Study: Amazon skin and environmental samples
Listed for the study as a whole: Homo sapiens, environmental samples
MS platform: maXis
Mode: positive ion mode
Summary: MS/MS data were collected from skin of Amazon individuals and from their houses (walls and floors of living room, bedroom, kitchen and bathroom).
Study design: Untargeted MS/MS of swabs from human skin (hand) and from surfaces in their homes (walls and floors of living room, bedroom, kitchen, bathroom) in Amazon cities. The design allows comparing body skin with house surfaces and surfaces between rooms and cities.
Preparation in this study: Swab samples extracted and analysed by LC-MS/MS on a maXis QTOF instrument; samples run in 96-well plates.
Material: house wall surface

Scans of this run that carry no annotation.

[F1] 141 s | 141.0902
141.0887   100
97.0640   97
123.0767   60
98.9573   26
121.9691   17
95.0812   16
96.0928   16
113.0926   16
130.0559   16
125.0957   15
116.9643   15
95.1015   14
125.0624   14
98.0673   13
124.9912   13
127.0534   13
131.0508   13
131.9651   12

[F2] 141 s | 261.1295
261.1304   100
248.1583   14
151.0865   13
215.0583   12
229.1208   12
167.1043   11
221.0755   11
223.1357   10
143.0695   10
225.1078   10
243.1606   10
245.1671   10
97.0639   10
242.1785   10
209.1518   9
186.0796   9
231.0931   9
246.1206   9

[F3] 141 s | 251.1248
251.1218   100
195.0562   22
223.0806   18
212.0831   17
206.0838   16
215.0903   16
206.9637   15
97.0639   15
189.1185   15
242.1631   15
191.0646   15
109.0658   13
133.0830   13
233.1649   13
182.0742   13
197.1275   13
174.0654   13
192.1158   13

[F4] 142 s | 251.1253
251.1257   100
125.0979   18
120.0816   17
145.0405   17
160.0663   17
138.9664   16
170.0754   16
178.1653   16
203.0923   16
137.1281   16
207.1340   15
222.0533   15
164.0803   14
176.0830   14
133.0842   14
188.0428   14
220.1080   13
107.0817   13

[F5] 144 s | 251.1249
103.0399   100
212.0341   81
109.0992   73
225.0675   73
189.0148   72
198.9574   72
124.0795   70
217.0690   70
225.0347   70
235.2066   69
193.0513   68
131.0719   67
195.0758   66
234.1650   66
238.0814   66
115.0678   64
117.0941   64
99.0444   62

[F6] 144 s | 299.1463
239.2338   100
181.0885   72
257.2446   71
283.1732   70
239.2527   65
281.1413   65
199.0135   64
141.0603   63
97.0659   62
194.0996   62
133.0869   61
122.1032   59
123.0408   59
129.0558   59
297.1640   59
86.0673   58
139.9997   58
275.2787   57

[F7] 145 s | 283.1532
283.1512   100
267.1816   23
111.1206   22
253.1440   19
103.0774   18
249.1334   18
258.0611   18
99.0800   18
129.0557   18
221.2215   17
265.2581   17
265.1365   17
191.0867   16
247.1104   16
97.0659   16
139.0780   16
145.0645   16
161.0639   16

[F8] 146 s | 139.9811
139.9798   100
113.0958   52
116.9642   50
97.0630   46
83.0490   40
138.0446   40
123.0496   36
122.0702   32
111.1185   30
121.1034   29
113.0655   29
95.0523   28
116.0209   28
111.0787   27
99.9506   26
99.0404   25
113.9678   25
98.9514   25

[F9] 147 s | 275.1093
275.1112   100
221.1110   15
217.1044   10
159.0717   9
236.0944   9
127.0803   8
262.1167   8
168.1028   7
259.1110   7
273.0793   7
148.0681   7
171.1036   7
108.0983   7
236.1494   7
217.1332   6
141.0553   6
139.8302   6
137.1304   6

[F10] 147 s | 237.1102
237.1129   100
133.0934   91
234.0430   84
125.0979   73
217.0834   73
137.1304   68
147.0900   68
119.0857   64
207.0953   64
135.0778   63
177.0948   63
123.0892   61
187.0436   61
164.9805   59
89.0566   58
195.0975   57
172.0724   56
173.0256   56

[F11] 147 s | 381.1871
183.1009   100
223.0935   100
205.0860   97
209.0686   95
225.1111   93
239.1283   82
85.0650   73
211.0941   70
181.0888   67
221.0440   64
240.1069   64
300.0597   63
221.0721   59
215.0932   58
141.0908   57
179.0633   56
182.1036   55
192.0796   55

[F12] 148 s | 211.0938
211.0912   100
193.0829   54
119.0867   43
130.0824   38
195.1007   38
81.0705   33
199.1901   30
109.0630   28
172.0908   28
129.0422   28
111.0829   26
169.1201   25
147.0612   25
157.1071   25
187.1634   24
167.0709   23
99.0431   23
184.0567   22

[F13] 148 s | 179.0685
116.9715   100
148.0924   94
160.1318   91
171.0882   91
107.0838   80
154.0373   75
105.0303   68
151.0734   68
125.0624   67
160.0714   64
177.0791   64
162.0748   63
139.9620   60
160.9605   60
151.1101   54
158.0005   49
143.1077   48
163.0710   48

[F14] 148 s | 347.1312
185.0822   100
153.0513   51
154.0619   32
212.0833   22
323.1265   19
276.1203   18
305.0222   18
257.0955   17
98.9771   17
207.1384   16
288.0771   16
207.0554   15
151.0734   15
193.1534   15
327.1631   15
179.0661   14
211.0673   14
219.0476   14

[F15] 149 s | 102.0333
88.0227   100
79.0138   29
100.0321   24
97.0267   23
99.9407   4

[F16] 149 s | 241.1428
241.1411   100
123.0747   68
181.0911   68
137.0569   62
168.0489   61
207.1355   55
179.0688   52
183.1006   47
207.0963   47
222.1303   45
113.0613   43
167.1140   43
107.0859   43
109.0597   40
218.1306   40
163.0812   39
134.0885   39
149.0627   39

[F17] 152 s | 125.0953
125.0944   100
107.0833   70
84.9597   33
97.0622   25
83.0491   24
117.9952   22

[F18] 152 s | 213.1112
177.0906   100
153.0881   88
125.9880   81
84.0486   74
195.1036   60
198.0892   58
213.1085   57
135.1173   52
123.1159   51
167.1483   51
171.0972   51
206.0556   51
192.0749   50
99.0434   47
113.0572   47
141.0887   47
151.0644   47
169.0893   47

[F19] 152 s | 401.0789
401.0788   100
321.1219   50
225.1136   43
399.3124   34
189.0451   27
227.0930   19
323.1520   18
226.1277   17
223.0971   16
277.0930   16
335.0788   16
251.1232   15
249.0396   14
240.0890   14
322.1222   14
154.1238   13
199.0690   13
207.0512   13

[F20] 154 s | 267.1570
267.1547   100
209.0744   27
127.0760   18
193.1867   18
210.1307   18
237.1161   17
183.0946   16
232.1432   15
179.0769   15
162.9645   15
126.0538   14
82.0268   14
149.0236   14
141.0957   14
185.0182   14
206.0783   14
179.1115   13
223.1318   13

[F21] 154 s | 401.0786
401.0774   100
321.1200   71
277.0934   47
399.3086   42
233.0679   23
227.0949   21
189.0409   17
185.0805   15
156.0996   14
125.0625   14
225.1066   14
116.9887   14
232.1069   14
251.0829   13
204.0939   13
207.0698   13
217.1012   12
223.0978   12

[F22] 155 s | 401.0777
401.0761   100
321.1215   58
277.1001   35
197.0789   33
399.3062   33
207.0554   31
233.0671   30
399.2469   28
251.0793   27
225.1113   27
223.0925   26
299.1573   24
187.0410   23
227.0960   22
259.1385   22
230.1181   21
243.1201   21
199.0723   20

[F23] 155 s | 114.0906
114.0906   100
97.1070   10
97.0639   10
79.0508   8
96.0831   3

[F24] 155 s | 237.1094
237.1077   100
219.1006   73
149.0545   43
137.0560   39
166.1241   39
179.0699   39
202.0879   39
97.0287   38
167.0710   38
154.9640   37
133.0637   34
175.0768   34
225.1122   34
159.0343   33
107.0880   33
162.0672   33
221.1565   33
98.9732   32

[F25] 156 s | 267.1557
267.1570   100
249.1427   17
127.0782   16
191.1038   13
251.1290   11
95.0841   10
191.0758   10
209.1548   9
236.0977   9
192.0691   9
231.0812   9
120.0795   9
250.0992   9
263.0770   9
244.0821   9
151.0148   8
172.0751   8
186.1069   8

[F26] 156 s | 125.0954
107.0830   100
125.0939   69
81.0144   34
108.0902   34
93.0556   26
79.0491   24
84.9603   22
83.0835   16
83.0436   9
97.0953   5

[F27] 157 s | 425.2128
223.0925   100
225.1090   89
226.1089   30
225.0615   28
267.1555   23
239.1203   15
265.1427   14
224.0938   14
241.1461   14
186.1096   13
225.0382   13
205.0891   13
237.1174   13
375.1493   13
189.0885   13
239.0865   13
212.0978   13
219.0623   13

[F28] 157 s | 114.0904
114.0915   100
96.0780   12
95.0840   11
97.0630   10
99.0403   9

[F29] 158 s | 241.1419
241.1399   100
223.1277   40
121.1019   32
181.0896   30
205.1202   26
223.2040   26
153.0968   23
159.1219   22
120.0489   20
207.0995   20
127.0780   20
224.0632   19
99.0502   19
220.0785   18
179.1192   18
146.0959   18
113.0802   17
234.0339   17

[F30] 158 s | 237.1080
237.1041   100
221.1113   58
113.0980   48
155.1024   47
191.0976   47
125.0490   45
227.0880   45
220.1080   44
142.0441   41
154.1210   41
171.0750   41
111.0765   40
155.0257   39
125.0957   37
161.0941   37
203.1036   37
207.0924   37
219.0975   37

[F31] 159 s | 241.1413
99.0387   100
241.1424   99
165.0935   91
207.0926   85
181.0831   76
207.1337   61
218.0425   57
229.0156   51
125.0602   51
182.1199   50
183.0585   50
211.0827   50
151.0724   49
101.0628   48
139.0720   48
235.0785   48
123.1136   47
153.0592   47

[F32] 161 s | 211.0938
211.0928   100
153.0884   57
192.1037   39
189.0860   34
100.0462   31
135.0457   30
165.0574   30
143.1031   29
151.1152   28
176.1173   27
93.0681   26
161.0313   26
130.0820   25
158.0931   25
147.0775   25
153.0225   24
154.0991   23
155.0755   23

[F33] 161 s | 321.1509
321.1514   100
319.1362   65
303.1399   32
219.0949   26
164.0832   26
214.1150   25
242.0998   24
139.0370   23
255.1252   23
203.1011   23
202.1107   22
208.1011   21
209.0802   21
218.2747   21
305.1279   21
123.0387   20
207.1329   20
155.1052   20

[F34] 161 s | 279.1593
149.0239   100
279.1562   90
123.0453   73
130.0425   69
217.1131   68
209.1464   66
237.1009   66
185.0806   65
129.0559   62
178.0834   62
259.0780   62
206.0927   61
206.9698   61
215.0644   61
115.1084   60
121.1014   60
167.0354   60
209.0572   59

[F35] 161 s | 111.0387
82.0286   100
92.0191   98
88.0219   83
99.0108   67
100.0084   66
85.9456   63

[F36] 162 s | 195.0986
195.1007   100
109.0645   51
91.0527   45
137.0886   34
185.0641   32
158.0080   31
160.0009   30
135.0802   29
149.0969   29
184.0189   27
151.0319   26
153.0469   26
178.0858   26
180.0796   25
145.0477   25
111.0787   23
139.0415   23
133.0659   23

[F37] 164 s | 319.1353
319.1363   100
303.1381   34
174.0706   18
301.1838   17
192.0772   16
151.1100   16
221.0647   16
182.0607   16
232.0491   16
264.0903   16
165.0827   16
95.0840   15
176.0856   15
125.0957   15
222.0679   15
214.0739   14
261.1232   14
265.1522   14

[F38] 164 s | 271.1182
271.1204   100
87.0475   25
172.0829   21
127.0803   20
139.0391   19
241.1370   18
190.0629   18
175.0846   17
167.1094   17
199.0553   17
209.0611   17
250.0504   17
121.0618   16
228.1168   16
195.0673   16
245.0686   16
194.1465   15
205.1003   15

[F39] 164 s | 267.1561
267.1558   100
167.1071   29
190.1016   29
209.1307   27
199.0473   25
248.1618   24
108.0861   22
83.0817   22
245.0485   21
125.0959   21
249.1470   20
249.1902   20
171.0883   20
168.0542   19
223.1688   19
97.0660   19
198.1143   19
162.0876   19

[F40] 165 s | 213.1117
195.1037   100
192.0401   95
167.0660   68
177.0861   67
203.0785   47
97.0323   46
125.9869   43
197.1205   42
153.0963   42
183.0253   42
168.0703   40
136.1198   39
135.1173   38
107.0778   37
125.0759   37
203.9406   37
164.8787   36
123.0431   36

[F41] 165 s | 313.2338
313.2341   100
277.1390   29
103.0351   28
259.1324   27
163.0971   24
169.0819   24
171.0935   23
163.1169   23
295.1353   22
295.1968   22
180.1027   22
114.0868   22
166.9812   22
161.0944   21
266.1236   21
199.0276   21
96.0501   21
121.0980   21

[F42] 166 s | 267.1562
267.1553   100
249.1506   13
246.1772   10
168.1358   10
245.0058   10
249.1133   10
241.0295   9
142.9819   8
153.0914   8
231.1570   8
205.0808   8
139.0407   8
186.1424   8
250.1526   8
123.1138   8
141.0913   8
161.0592   8
201.0945   8

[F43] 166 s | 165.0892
165.0866   100
97.9908   32
105.0696   27
155.1152   24
137.0795   24
149.1154   24
123.0809   23
151.0419   22
111.1166   21
121.0686   19
140.9754   19
149.0984   19
147.0638   19
137.0981   18
149.0466   15
153.9758   15
133.0593   14
125.0737   13

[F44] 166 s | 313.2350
313.2323   100
297.1496   25
167.0763   21
109.0640   20
311.1607   19
161.0516   18
141.0862   17
195.1066   17
295.0945   17
211.1003   16
119.0883   16
223.0738   16
185.0076   16
103.0412   15
107.0470   15
91.0548   15
227.0975   15
109.1010   15

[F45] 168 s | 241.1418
183.1087   100
141.0910   76
207.1311   76
170.0834   70
165.0968   66
223.1340   66
223.1013   62
241.1429   62
116.0775   51
101.0592   48
177.0898   47
189.1270   47
206.0841   46
221.0998   46
141.1194   45
184.0973   45
159.0670   41
171.0649   41

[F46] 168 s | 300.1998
283.1730   100
228.0901   89
257.2496   84
239.2363   76
99.0405   61
281.1335   58
265.1460   57
283.1066   51
184.0731   50
133.0903   47
165.0548   43
127.0783   42
181.0484   42
241.1138   42
284.1830   42
109.0701   40
169.0815   40
201.1254   40

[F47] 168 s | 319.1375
319.1370   100
193.0956   23
303.1551   22
153.0864   17
263.0940   17
115.0401   17
257.0754   17
209.0844   16
249.0897   16
131.0852   16
256.8969   16
109.0639   16
160.0187   16
207.1386   16
185.0914   16
194.0526   16
217.0925   15
265.1483   15

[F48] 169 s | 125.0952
125.0942   100
107.0845   35
83.0564   19
97.0633   19
97.0973   17
104.0040   16
106.9420   15

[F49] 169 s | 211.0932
211.0923   100
155.0681   50
169.1217   46
195.0967   43
133.1028   39
99.0454   37
193.0818   36
113.0571   31
153.0916   31
151.1078   30
109.0634   30
131.0838   30
169.0841   30
193.1453   28
140.0492   28
170.0808   28
202.1078   27
192.1437   27

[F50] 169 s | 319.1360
319.1350   100
209.0838   18
281.0996   13
223.1361   12
195.0620   12
304.1828   11
88.0745   11
283.1552   11
157.0724   10
121.0620   10
261.1332   10
207.0956   10
317.1650   10
230.1303   9
116.1088   9
246.0741   9
151.1029   9
163.0407   9

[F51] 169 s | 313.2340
313.2312   100
297.1562   19
167.0351   18
101.0629   17
115.0743   16
123.0828   14
169.0815   14
241.0849   14
157.0873   14
298.1520   14
237.0948   13
121.0992   13
221.1035   13
143.0032   12
171.1169   12
292.0728   12
97.1012   12
211.1811   11

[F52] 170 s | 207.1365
195.0981   100
197.0792   99
114.0295   88
149.0910   85
135.0503   82
144.0011   80
161.0641   79
171.1016   75
190.1125   75
139.0510   71
189.0914   71
151.1102   70
164.0704   68
162.1003   66
119.0882   64
123.1159   64
98.0340   63
141.0957   63

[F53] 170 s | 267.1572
209.1106   100
249.1490   87
159.1184   85
120.0294   73
165.0900   73
205.0178   72
186.1095   71
141.0957   70
141.0873   66
160.0940   65
213.0775   65
146.0647   64
221.1298   63
125.0602   60
151.0710   60
197.0968   59
169.1123   58
157.0586   58

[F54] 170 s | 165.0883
165.0871   100
137.0979   37
105.0323   34
147.0832   24
156.0895   24
125.9868   23
137.0630   23
141.9802   22
120.0860   21
123.0716   21
111.0745   20
90.0029   20
145.0932   19
124.9957   19
149.1152   17
147.1190   16
157.0672   16
95.0821   14

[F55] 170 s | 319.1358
319.1368   100
303.1428   11
261.1319   10
263.0834   9
140.1149   9
245.0458   8
253.0713   8
199.1452   8
170.0677   7
107.0469   7
159.0693   7
168.0772   7
163.0303   7
167.0359   7
185.1020   6
211.0711   6
194.0553   6
209.0809   6

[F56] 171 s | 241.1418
241.1426   100
223.1358   42
109.0991   36
99.0424   25
127.0781   25
197.0522   24
100.0570   23
145.1196   23
177.0957   23
211.1375   23
111.0451   22
130.0106   22
218.0542   22
125.0646   21
170.1636   21
181.1001   21
182.0464   21
165.0926   21

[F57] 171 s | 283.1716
283.1742   100
89.0592   81
133.0846   63
177.1108   28
95.0471   23
267.1554   23
241.0566   20
238.0605   19
239.1473   17
203.0989   16
229.1056   14
265.1397   14
80.9409   13
177.1530   13
179.0101   13
226.1033   12
141.0907   12
154.0938   12

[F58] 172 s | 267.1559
267.1562   100
249.1475   44
161.0638   37
251.1229   35
167.1093   31
209.1100   28
123.1170   24
155.0883   24
119.0780   23
256.1481   20
176.9995   19
141.1332   19
163.0573   19
171.0714   19
136.9744   19
85.1034   18
83.0834   18
233.1496   18

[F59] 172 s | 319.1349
319.1349   100
317.1538   10
162.0872   9
283.1515   8
182.0526   8
203.1375   8
219.0238   7
261.1275   7
181.0909   7
209.0790   7
250.1037   7
217.1683   7
183.0975   6
275.0605   6
175.1003   6
212.1004   6
114.0590   6
137.1187   6

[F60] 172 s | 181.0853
181.0831   100
163.0734   31
150.0658   27
140.0395   27
159.0641   23
178.1121   22
107.0484   21
118.0402   21
162.0594   21
95.0871   20
144.0604   20
167.0219   20
93.0651   20
135.0523   19
133.0956   19
97.0599   18
145.1027   18
156.1354   18

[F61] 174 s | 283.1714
133.0845   100
265.1422   58
177.1105   35
239.1459   34
219.1062   32
127.0735   30
223.0940   30
231.1442   29
205.1201   29
89.0580   29
195.1199   27
207.1352   26
163.0581   26
210.0294   23
95.0898   23
175.1160   22
161.0663   21
90.0613   21

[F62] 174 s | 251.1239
251.1233   100
202.0904   10
220.1285   10
143.0029   10
185.1180   9
174.0076   9
155.0850   9
242.0546   9
181.0748   9
184.9882   9
230.0695   9
107.0878   8
143.1099   8
183.1352   8
98.0633   8
233.1690   8
91.0526   8
127.0780   8

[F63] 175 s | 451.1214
451.1209   100
331.1713   14
267.1191   12
371.1658   10
252.1357   9
289.1676   8
267.1563   8
209.0747   7
265.1390   7
280.1217   6
283.1696   6
348.1439   6
414.9147   5
156.0943   5
207.0968   5
344.0939   5
368.1542   5
299.1339   5

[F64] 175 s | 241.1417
225.1473   100
199.0973   69
143.1037   66
121.1011   58
241.1445   55
223.1376   53
149.0567   47
205.1216   46
183.1029   43
205.0833   40
217.1477   40
125.0978   39
151.0757   37
215.0668   37
177.1324   35
99.0456   34
135.0500   34
91.0507   33

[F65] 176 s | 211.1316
99.0451   100
153.0941   96
211.1277   87
195.0980   74
109.0611   58
119.0816   51
193.1204   51
169.1263   51
147.0829   48
151.1088   47
202.1077   47
166.1224   45
95.0493   45
189.0769   44
168.0180   41
193.1618   41
191.0675   40
99.0780   39

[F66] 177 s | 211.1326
211.1308   100
99.0440   24
175.1104   24
193.1174   24
95.0475   23
195.0953   22
112.1015   21
193.0861   21
153.0927   20
163.0714   20
135.0789   17
97.0668   16
171.0831   16
126.0985   14
134.1061   14
140.0397   14
123.0420   14
192.0996   14

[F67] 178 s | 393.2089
393.2062   100
209.0779   24
391.1680   15
169.0866   8
149.0231   8
281.1248   7
213.1082   7
256.1629   7
323.1089   7
210.0870   7
207.1357   7
211.1002   7
142.0514   6
213.0051   6
164.0882   6
197.1277   6
207.1042   6
221.0671   6

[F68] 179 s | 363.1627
363.1609   100
181.0499   27
167.0687   25
137.0631   19
169.0737   17
209.0773   13
195.0921   13
251.1743   11
187.0928   11
251.1207   11
345.1890   10
343.1086   10
289.1919   10
347.1688   9
122.1019   9
165.0603   9
95.0861   9
270.0982   9

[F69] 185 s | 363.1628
363.1621   100
327.1586   23
361.1824   21
271.1140   14
327.1883   14
171.0959   14
177.1124   12
163.1091   12
83.0508   11
149.0909   11
129.0919   10
249.1115   10
251.0513   10
143.0815   10
186.1014   10
305.1587   10
137.0631   10
176.1280   10

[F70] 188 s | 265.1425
265.1409   100
249.1124   36
193.0823   19
205.0788   14
209.1134   13
217.1258   11
159.0825   10
249.1418   10
219.1061   10
175.0754   9
111.0415   9
211.1085   9
247.1309   8
163.0711   8
159.1180   8
99.0439   8
91.0528   8
145.0999   7

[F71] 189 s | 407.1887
407.1896   100
349.1847   20
405.2098   18
251.0912   15
139.0756   12
267.1548   12
176.1043   11
125.0923   11
250.0727   10
333.2578   10
389.1870   10
388.2137   10
276.1866   9
201.0380   9
89.0568   9
335.1296   9
183.1517   9
166.0791   9

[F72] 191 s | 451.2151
451.2150   100
393.2099   14
267.1583   7
449.2343   6
265.1393   5
209.0771   4
251.1283   4
163.0722   3
394.2121   3
185.0750   3
211.0942   3
253.1208   2
221.0722   2
265.1053   2
283.1565   2
169.0555   2
371.2113   2
181.0489   2

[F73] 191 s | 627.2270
627.2283   100
507.2781   18
508.2810   7
547.3329   5
527.2817   3
526.2869   3
133.0820   3
353.1677   3
548.3304   3
525.2874   2
509.2955   2
339.1715   2
181.0534   2
283.1620   2
367.1962   2
327.1329   2
267.1573   2
387.1135   2

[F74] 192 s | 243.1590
225.1486   100
207.0968   90
143.1044   78
225.1117   70
207.1369   70
101.0567   69
243.1567   68
99.0436   62
95.0849   47
183.1020   47
224.1367   47
209.1527   46
189.1130   44
133.1004   43
208.1347   43
127.1140   43
111.0775   42
167.1055   42
